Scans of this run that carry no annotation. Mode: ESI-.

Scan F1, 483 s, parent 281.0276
- 129.0194  100
- 85.0293  69

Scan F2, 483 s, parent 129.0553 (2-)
- 85.0293  100

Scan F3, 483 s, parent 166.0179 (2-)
- 166.0181  100
- 79.9570  11
- 106.9809  8
- 124.0076  3
- 102.0560  2
- 80.9649  2
- 138.0560  2
- 138.0197  1

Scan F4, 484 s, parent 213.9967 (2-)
- 129.0194  100
- 85.0293  76
- 61.9878  16

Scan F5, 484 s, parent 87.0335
- 87.0336  100
- 58.9955  2
- 53.9780  1
- 62.9257  1

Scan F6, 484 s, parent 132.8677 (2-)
- 132.8680  100
- 115.0037  2
- 74.2055  1
- 124.2764  1
- 153.8001  1
- 129.1233  1
- 51.3944  1
- 57.8950  1

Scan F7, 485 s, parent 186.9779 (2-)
- 129.0194  100
- 85.0293  73

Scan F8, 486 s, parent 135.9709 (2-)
- 135.9711  100
- 109.9421  11
- 80.9649  6
- 105.9605  3
- 79.9570  1

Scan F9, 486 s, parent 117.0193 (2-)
- 99.9258  100
- 73.0291  39
- 59.0133  15
- 117.0193  8

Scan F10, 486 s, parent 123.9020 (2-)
- 123.9021  100
- 79.9571  5
- 94.9809  2
- 95.9841  2
- 80.9565  1
- 95.9802  1

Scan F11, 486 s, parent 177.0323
- 138.9150  100
- 121.9138  90
- 69.0921  83
- 61.0776  76

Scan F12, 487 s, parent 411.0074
- 375.0312  100
- 353.0493  88

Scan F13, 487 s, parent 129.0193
- 85.0293  100
- 129.0194  11

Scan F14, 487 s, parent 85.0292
- 85.0293  100

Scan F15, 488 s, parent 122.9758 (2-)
- 122.9758  100
- 79.9571  57
- 94.9808  50

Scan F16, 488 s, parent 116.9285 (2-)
- 116.9286  100
- 99.9258  11
- 73.0291  5
- 59.0133  3

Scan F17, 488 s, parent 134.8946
- 134.8948  100
- 99.9257  1

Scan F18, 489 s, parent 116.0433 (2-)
- 116.0435  100
- 99.9258  26
- 72.0532  24
- 72.0168  17
- 70.0375  16
- 71.0498  9
- 71.0134  3
- 69.0342  3
- 73.0289  2
- 53.9208  2
- 102.5440  2
- 70.5873  2
- 78.5529  2
- 119.9570  2
- 95.3402  2

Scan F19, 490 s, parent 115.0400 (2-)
- 115.0401  100
- 71.0498  39
- 71.0134  22
- 69.0341  18
- 113.0245  3

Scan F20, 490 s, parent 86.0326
- 86.0327  100
- 67.0286  1
- 61.9317  1

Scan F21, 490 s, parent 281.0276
- 129.0194  100
- 85.0293  71

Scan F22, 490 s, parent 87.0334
- 87.0336  100
- 87.0361  15
- 70.9626  1

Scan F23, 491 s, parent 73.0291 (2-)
- 73.0291  100
- 55.0183  11
- 85.9674  1
- 65.6552  1
- 76.2752  1
- 52.9099  1
- 67.5360  1
- 59.9006  1
- 70.9964  1
- 79.1710  1

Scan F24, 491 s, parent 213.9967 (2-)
- 129.0194  100
- 85.0293  84
- 61.9878  17

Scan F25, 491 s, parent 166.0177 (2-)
- 166.0181  100
- 79.9571  9
- 106.9809  7
- 138.0562  6
- 124.0075  3
- 108.0456  3
- 80.9648  3
- 102.0559  1
- 136.0405  1
- 184.2513  1
- 183.2716  1
- 85.0405  1
- 76.1963  1
- 147.2670  1
- 54.0707  1
- 144.4125  1
- 58.9397  1
- 104.6610  1
- 58.1722  1
- 67.7823  1
- 66.8139  1

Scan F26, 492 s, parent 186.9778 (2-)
- 129.0194  100
- 85.0293  75

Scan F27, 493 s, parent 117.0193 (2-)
- 99.9258  100
- 59.0133  66
- 73.0291  52
- 117.0194  11

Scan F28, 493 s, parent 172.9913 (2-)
- 172.9915  100
- 79.9570  4
- 115.0401  3
- 109.0294  2
- 111.0815  1
- 127.1128  1

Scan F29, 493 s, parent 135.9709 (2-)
- 135.9711  100
- 109.9420  9
- 80.9649  7
- 105.9605  3
- 79.9570  1

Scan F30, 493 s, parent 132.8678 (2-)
- 132.8680  100
- 115.0037  1

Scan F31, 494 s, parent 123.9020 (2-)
- 123.9021  100
- 79.9571  5
- 94.9808  2
- 95.9841  2
- 95.9802  2
- 80.9565  1

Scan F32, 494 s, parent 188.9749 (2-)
- 129.0194  100
- 85.0293  71

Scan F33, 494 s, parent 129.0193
- 85.0293  100
- 129.0194  10

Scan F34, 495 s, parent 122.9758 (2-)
- 122.9758  100
- 79.9571  58
- 94.9808  50
- 64.9697  3

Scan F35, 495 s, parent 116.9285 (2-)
- 116.9286  100
- 59.0133  11
- 99.9258  11
- 73.0291  7

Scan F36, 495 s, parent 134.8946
- 134.8947  100
- 99.9257  1

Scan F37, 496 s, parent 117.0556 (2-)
- 59.0133  100
- 99.9258  92
- 73.0291  57
- 117.0557  47

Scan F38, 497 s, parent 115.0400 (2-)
- 115.0401  100
- 71.0498  34
- 71.0134  21
- 69.0341  18
- 113.0244  3

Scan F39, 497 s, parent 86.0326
- 86.0327  100
- 71.0975  1

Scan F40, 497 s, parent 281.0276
- 129.0194  100
- 85.0293  69

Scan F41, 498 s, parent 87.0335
- 87.0336  100
- 87.0361  16
- 58.9955  3
- 64.9959  1
- 73.9311  1

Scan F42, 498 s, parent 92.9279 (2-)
- 92.9279  100
- 89.1699  1
- 74.0627  1
- 80.7585  1
- 80.7610  1
- 66.7474  1
- 61.7903  1
- 53.4225  1
- 55.6473  1
- 50.8987  1
- 50.7455  1

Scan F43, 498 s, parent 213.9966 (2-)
- 129.0194  100
- 85.0293  84
- 61.9878  16

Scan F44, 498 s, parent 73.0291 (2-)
- 73.0291  100
- 55.0183  12
- 53.0295  1
- 88.8559  1
- 67.2281  1

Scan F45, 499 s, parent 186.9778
- 129.0194  100
- 85.0293  80

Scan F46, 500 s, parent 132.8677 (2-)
- 132.8679  100
- 115.0036  2

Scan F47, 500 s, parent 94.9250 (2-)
- 94.9250  100
- 79.9571  59

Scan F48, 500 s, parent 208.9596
- 151.0014  100
- 141.9804  24
- 182.9807  12
- 92.9278  8
- 85.0293  6
- 142.9883  6

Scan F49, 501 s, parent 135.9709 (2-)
- 135.9711  100
- 109.9421  13
- 80.9650  7
- 105.9604  3
- 79.9571  1

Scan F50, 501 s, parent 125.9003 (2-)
- 125.8999  100
- 56.9798  1

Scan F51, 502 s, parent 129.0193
- 85.0293  100
- 129.0195  10

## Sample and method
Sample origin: Mus musculus
Mass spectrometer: Thermo Exactive Plus Orbitrap
Study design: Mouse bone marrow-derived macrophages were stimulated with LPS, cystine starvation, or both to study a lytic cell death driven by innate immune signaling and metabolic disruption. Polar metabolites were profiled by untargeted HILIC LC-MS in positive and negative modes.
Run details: method: HILIC, negative mode; time: 9 h; material: bone marrow-derived macrophages; treatment: LPS; genotype: wild type
Study: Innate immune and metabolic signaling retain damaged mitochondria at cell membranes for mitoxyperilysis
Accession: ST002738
